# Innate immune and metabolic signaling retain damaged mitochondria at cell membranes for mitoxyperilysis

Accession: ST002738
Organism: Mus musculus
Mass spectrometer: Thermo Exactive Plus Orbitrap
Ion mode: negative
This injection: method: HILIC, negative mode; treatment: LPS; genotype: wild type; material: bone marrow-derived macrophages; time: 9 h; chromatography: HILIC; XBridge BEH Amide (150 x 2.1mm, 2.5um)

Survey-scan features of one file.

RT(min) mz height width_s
21.91 616.2108 1.4e5 7
21.91 535.6743 1.2e5 10
21.91 100.0404 1.2e5 12
21.91 201.1358 8.1e4 30
21.91 208.9346 7.1e4 25
21.91 783.6102 6.4e4 10
21.91 463.1616 5.5e4 12
21.95 542.2197 3.6e5 7
21.95 459.7003 1.1e5 10
21.95 556.6811 8.9e4 10
22.00 134.0473 7.3e5 45
22.00 394.1832 1.5e5 7
22.00 242.1509 1.3e5 10
22.00 798.2809 4.8e4 40
22.04 685.7495 2.0e5 7
22.04 595.6965 1.9e5 13
22.04 258.1821 1.8e5 13
22.04 356.1034 1.7e5 47
22.04 296.0822 1.2e5 47
22.04 515.1614 1.1e5 7
22.04 563.1610 5.6e4 20
22.08 575.1833 1.4e5 10
22.08 536.1664 1.1e5 10
22.08 627.7917 7.6e4 10
22.16 766.7770 2.8e5 10
22.16 307.1510 1.0e5 35
22.16 503.1646 8.2e4 8
22.20 626.2004 4.4e5 10
22.20 676.7257 8.0e4 8
22.25 556.2366 1.8e5 10
22.29 159.1140 1.0e6 12
22.29 136.8631 7.1e5 20
22.29 579.1630 3.1e5 10
22.29 707.2278 1.9e5 10
22.37 227.1013 1.1e6 17
22.37 265.0567 1.1e5 17
22.37 187.1201 1.0e5 17
22.37 185.0908 9.2e4 20
22.37 405.1441 7.6e4 12
22.37 332.0590 5.9e4 22
22.37 303.0873 5.0e4 17
22.41 319.0596 3.5e5 22
22.41 313.1856 2.5e5 15
22.41 146.0953 2.2e5 17
22.41 341.1918 1.9e5 15
22.41 323.0554 1.2e5 22
22.41 293.0631 8.4e4 17
22.41 369.1979 7.5e4 17
22.41 162.8935 6.6e4 162
22.41 381.0997 6.1e4 15
22.41 173.1293 4.8e4 15
22.45 156.0779 3.7e5 22
22.45 255.1073 3.4e5 25
22.45 203.0569 2.5e5 20
22.45 174.1014 1.5e5 22
22.45 231.0628 1.5e5 20
22.45 209.0810 1.4e5 17
22.45 261.0387 6.3e4 20
22.45 211.0781 5.4e4 17
22.45 383.1927 5.0e4 15
22.45 355.0265 5.0e4 25
22.45 347.2160 4.6e4 17
22.45 298.9768 4.4e4 17
22.49 136.8631 8.0e5 50
22.49 127.8974 3.3e5 60
22.49 270.9705 2.6e5 22
22.49 214.8328 6.8e4 45
22.49 271.0809 6.4e4 25
22.49 318.0629 5.9e4 25
22.49 233.0599 4.4e4 20
22.49 291.0404 4.3e4 25
22.49 92.9279 4.3e4 82
22.53 164.8362 4.1e5 15
22.53 289.0449 1.1e5 25
22.53 287.0445 1.1e5 27
22.53 138.8602 9.9e4 60
22.53 212.8347 6.9e4 50
22.53 158.8467 6.4e4 15
22.58 307.1510 3.0e5 17
22.62 535.6460 3.5e5 7
22.62 221.8005 2.9e5 47
22.66 223.7983 3.5e5 47
22.66 225.7958 1.7e5 50
22.66 160.8927 4.4e4 190
22.78 405.1492 1.1e5 12
22.78 421.1228 1.0e5 12
22.78 359.1226 4.2e4 12
22.82 106.0411 5.4e5 52
22.82 109.0408 5.2e5 52
22.82 91.0301 2.1e5 47
22.82 134.0360 1.2e5 45
22.82 121.0407 8.5e4 47
22.82 114.9363 7.1e4 70
22.82 127.0513 5.7e4 57
22.82 124.0516 5.6e4 50
22.82 237.9714 4.3e4 193
22.86 485.1988 1.1e6 13
22.91 125.9000 1.1e6 40
22.99 148.0517 8.2e4 55
23.03 110.0360 5.5e4 70
23.03 139.0513 5.0e4 52
23.03 240.8705 4.7e4 90
23.03 123.0200 4.3e4 67
23.07 82.0296 1.9e5 55
23.07 122.0360 1.4e5 50
23.07 136.0516 1.2e5 62
23.07 137.0356 8.8e4 62
23.07 184.8864 7.4e4 88
23.07 207.9339 4.2e4 137
23.11 233.9759 9.9e4 195
23.11 188.9856 9.6e4 187
23.11 141.0305 5.8e4 72
23.11 140.0466 4.8e4 47
23.11 190.9860 4.6e4 150
23.11 112.0404 4.6e4 95
23.11 164.0466 4.3e4 47
23.20 208.9309 1.7e5 132
23.20 186.8836 5.1e4 65
23.20 220.8530 4.1e4 115
23.24 95.0251 2.2e5 65
23.24 99.0200 1.5e5 70
23.24 314.9783 7.8e4 182
23.24 152.0466 6.3e4 52
23.24 316.9788 6.1e4 133
23.24 210.9280 4.6e4 142
23.28 86.0246 3.5e5 90
23.28 113.0357 2.6e5 65
23.28 92.0254 2.2e5 65
23.28 111.0200 2.1e5 68
23.28 107.0251 1.9e5 55
23.28 65.0141 1.6e5 57
23.28 125.0357 1.5e5 60
23.28 108.0204 7.8e4 65
23.32 230.9801 4.0e5 190
23.32 235.9790 2.2e5 190
23.32 97.0407 2.1e5 60
23.32 65.9981 1.3e5 63
23.32 129.0306 4.9e4 68
23.36 237.9745 7.6e4 172
23.36 190.9648 4.4e4 115
23.36 155.0463 4.1e4 83
23.45 69.0090 6.6e4 68
23.49 238.9686 1.9e5 188
23.49 102.0197 1.7e5 73
23.49 210.9100 1.4e5 152
23.49 235.9736 1.1e5 190
23.49 210.9314 8.3e4 160
23.49 287.9940 6.8e4 188
23.49 212.9104 6.1e4 132
23.49 244.8975 5.0e4 200
23.53 245.9834 4.8e4 176
23.66 257.8189 5.3e4 115
23.70 96.0091 3.0e5 861
23.70 84.0089 2.3e5 78
23.74 100.0040 1.5e5 80
23.82 189.9570 1.0e5 138
23.86 268.9420 8.0e5 205
23.86 267.9450 7.5e4 163
23.86 240.9682 4.5e4 182
23.86 204.9549 4.4e4 95
23.91 85.0042 1.1e6 285
23.91 112.0040 6.7e4 83
23.91 134.8661 6.2e4 65
23.91 218.9596 5.2e4 185
23.95 226.9316 9.1e4 210
24.07 208.9210 1.1e5 168
24.20 207.9675 1.5e5 138
24.20 266.9465 4.1e4 186
24.24 188.9492 1.3e5 118
24.24 174.9699 4.6e4 180
24.32 249.9780 4.5e5 146
24.32 255.8219 5.8e4 123
24.32 291.9885 4.3e4 153
24.45 304.9087 7.8e4 225
24.49 269.9417 4.2e4 170
24.95 88.9879 3.8e5 198
26.00 683.2706 6.2e5 62
26.16 684.2741 1.6e5 60
26.54 115.0036 4.4e4 15
26.70 154.9474 1.5e5 240
26.83 99.0087 7.8e4 404
26.83 115.0037 4.5e4 38
27.04 208.9345 4.1e4 112
27.08 103.0037 1.7e5 1085
27.29 202.0286 2.3e5 23
27.83 178.9782 4.4e4 122
27.87 238.9895 1.8e5 115
27.87 345.0347 5.1e4 77
27.91 215.0048 5.5e4 117
27.91 157.0356 5.1e4 60
27.95 172.9942 7.3e4 112
27.95 178.9602 5.9e4 114
27.95 344.0380 4.7e4 77
27.99 176.9811 1.3e5 114
28.03 236.9922 1.2e6 122
28.03 156.9993 2.6e5 99
28.03 254.9483 1.6e5 135
28.03 283.0284 1.2e5 127
28.03 217.0201 1.1e5 120
28.03 174.0020 6.6e4 109
28.03 301.0264 4.5e4 79
28.03 170.9786 4.1e4 109
28.03 233.0151 4.1e4 125
28.07 187.0099 2.1e5 104
28.07 343.0371 2.1e5 72
28.07 379.0039 1.7e5 94
28.36 157.0357 5.1e4 67
28.99 82.9539 7.8e4 565
29.03 202.0286 2.2e5 108
29.57 88.9879 3.9e5 167
29.74 359.0147 1.0e5 163
30.12 189.9796 5.5e4 360
30.58 374.9923 8.5e4 219
30.70 219.0071 5.0e4 294
30.87 220.9958 8.8e4 307
30.95 202.9874 9.3e4 375
30.95 192.9585 6.1e4 332
31.04 232.9976 1.0e5 345
31.21 174.9925 2.7e5 370
31.50 299.0059 6.5e4 428
31.88 208.9346 6.2e4 728
34.77 134.8650 1.3e5 63
35.45 115.0036 4.2e4 50
36.12 103.9990 1.4e5 927
36.16 76.0118 1.8e5 1070
36.16 115.0036 4.3e4 18
36.54 115.0036 4.1e4 33
37.42 115.0037 4.1e4 45
37.72 96.0091 1.9e5 91
37.72 115.0036 4.2e4 10
37.88 133.0143 6.8e5 755
38.05 88.9879 4.9e5 703
38.35 77.0127 4.2e4 818
38.73 115.0036 4.4e4 35
39.02 96.0091 1.6e5 23
39.02 115.0037 4.5e4 38
39.06 101.0244 2.0e5 1190
39.06 149.0091 6.2e4 600
39.65 115.0036 5.0e4 20
39.90 115.0401 4.0e5 1300
39.90 129.0558 3.1e5 1292
39.90 99.0087 7.8e4 795
39.90 145.0506 5.4e4 1248
40.41 304.9087 8.4e4 501
40.83 208.9209 5.1e4 496
41.12 115.0037 4.1e4 43
41.66 134.8661 5.3e4 12
41.74 105.0193 6.3e4 206
41.79 76.9877 9.6e4 22
41.83 251.0957 4.0e5 7
41.83 309.1706 3.5e5 7
41.83 90.0195 3.3e5 20
41.83 132.0303 1.6e5 17
41.83 327.1810 7.2e4 12
41.83 91.0036 7.2e4 990
41.83 239.1285 5.4e4 10
41.83 103.0149 4.6e4 40
41.87 85.0042 1.2e6 22
41.87 157.1234 8.2e5 15
41.87 236.1053 7.6e5 7
41.87 74.0244 5.7e5 20
41.87 221.1546 4.9e5 10
41.87 96.0091 3.7e5 22
41.87 114.0197 3.5e5 57
41.87 116.0353 2.2e5 20
41.87 88.0039 2.1e5 25
41.87 363.2210 1.2e5 12
41.87 213.1495 7.8e4 20
41.87 129.0306 7.5e4 15
41.87 329.2332 7.5e4 10
41.87 112.0040 6.5e4 22
41.87 117.0557 6.3e4 1035
41.91 171.1392 1.0e6 10
41.91 86.0246 6.0e5 15
41.91 113.0357 4.5e5 15
41.91 111.0200 3.0e5 15
41.91 84.0089 2.9e5 12
41.91 102.0197 2.2e5 15
41.91 100.0040 1.8e5 15
41.91 99.0200 1.7e5 15
41.91 65.9981 1.6e5 12
41.91 125.8992 1.5e5 15
41.91 72.0087 1.4e5 17
41.91 69.0090 8.8e4 12
41.91 227.1652 8.5e4 10
41.91 241.1808 8.2e4 12
41.91 108.0204 8.1e4 15
41.91 141.0306 7.4e4 12
41.91 101.0356 6.9e4 12
41.91 215.1651 6.3e4 12
41.91 78.9588 6.2e4 45
41.91 115.0513 5.9e4 15
41.91 155.0462 5.9e4 15
41.91 285.2069 5.5e4 17
41.91 87.0198 4.6e4 20
41.91 143.0462 4.4e4 12
41.91 115.0149 4.2e4 12
41.95 97.0407 3.2e5 15
41.95 95.0251 3.0e5 15
41.95 92.0253 2.9e5 12
41.95 185.1548 2.2e5 10
41.95 65.0141 1.9e5 12
41.95 107.0251 1.9e5 12
41.95 125.0357 1.9e5 12
41.95 313.2383 1.8e5 12
41.95 136.0517 1.5e5 12
41.95 243.1964 1.4e5 10
41.95 137.0356 1.1e5 15
41.95 315.2540 1.0e5 10
41.95 174.9469 9.0e4 22
41.95 121.0407 8.4e4 12
41.95 152.0466 7.3e4 15
41.95 257.2122 7.1e4 7
41.95 311.2227 7.1e4 12
41.95 110.0360 6.9e4 12
41.95 140.0466 6.7e4 12
41.95 255.1964 6.4e4 15
41.95 277.1442 5.9e4 12
41.95 123.0201 5.7e4 12
41.95 112.0404 5.4e4 25
41.95 164.0466 4.8e4 12
41.95 138.0309 4.6e4 12
41.95 197.1547 4.4e4 10
41.99 199.1705 1.0e6 10
41.99 109.0408 6.9e5 12
41.99 213.1861 6.0e5 10
41.99 311.1687 5.6e5 7
41.99 114.9364 4.6e5 12
41.99 269.2120 3.6e5 10
41.99 271.2276 3.1e5 10
41.99 91.0301 3.1e5 12
41.99 82.0296 2.3e5 12
41.99 116.9346 2.1e5 12
41.99 377.2368 2.0e5 7
41.99 122.0360 1.5e5 12
41.99 295.2277 1.3e5 10
41.99 148.0517 1.2e5 10
41.99 138.0197 1.1e5 12
41.99 134.0361 1.0e5 12
41.99 127.0513 8.6e4 15
41.99 309.1742 7.2e4 7
41.99 283.2277 6.9e4 10
41.99 124.0517 6.2e4 15
41.99 139.0514 6.0e4 12
41.99 285.2433 4.7e4 10
41.99 154.0622 4.5e4 25
41.99 123.0565 4.1e4 15
41.99 166.0622 4.1e4 10
42.04 241.2173 7.6e5 10
42.04 325.1843 7.0e5 10
42.04 106.0411 6.4e5 12
42.04 297.2435 5.2e5 12
42.04 339.2000 4.2e5 10
42.04 299.2590 1.8e5 10
42.04 253.2171 1.6e5 10
42.04 239.0596 1.1e5 7
42.04 239.9700 9.4e4 12
42.04 151.0401 9.2e4 12
42.04 223.0282 6.7e4 7
42.04 267.2326 6.3e4 12
42.04 130.0412 5.3e4 12
42.04 250.1447 5.1e4 15
42.04 132.0568 5.0e4 17
42.08 416.0221 8.1e5 10
42.08 281.2485 5.3e5 12
42.08 269.2484 2.4e5 12
42.08 227.0048 1.2e5 72
42.08 196.9843 1.2e5 10
42.08 351.2210 9.4e4 12
42.08 341.2697 9.3e4 10
42.08 208.0979 8.2e4 10
42.08 473.2825 6.5e4 10
42.08 297.2798 5.7e4 15
42.08 173.9574 5.0e4 526
42.12 352.2130 2.0e5 10
42.12 235.1212 1.4e5 10
42.12 221.1547 1.4e5 12
42.12 388.2705 5.1e4 10
42.12 295.2640 4.6e4 17
42.16 166.9838 8.8e5 77
42.16 172.9580 7.2e5 659
42.16 233.1546 3.9e5 12
42.16 274.1810 3.3e5 10
42.16 162.8935 5.5e4 75
42.16 207.1390 4.2e4 10
42.20 154.9475 2.8e5 541
42.20 215.0514 2.1e5 10
42.20 482.2542 1.3e5 47
42.20 233.0276 1.2e5 12
42.20 206.1550 1.0e5 10
42.20 470.2542 7.9e4 35
42.20 167.9833 6.2e4 75
42.20 240.8707 5.6e4 62
42.20 481.2464 4.3e4 25
42.24 129.0922 1.4e5 1238
42.24 471.2624 5.4e4 32
42.24 144.0454 5.2e4 12
42.28 196.9943 2.7e5 75
42.28 312.7309 1.9e5 62
42.28 236.8791 1.6e5 57
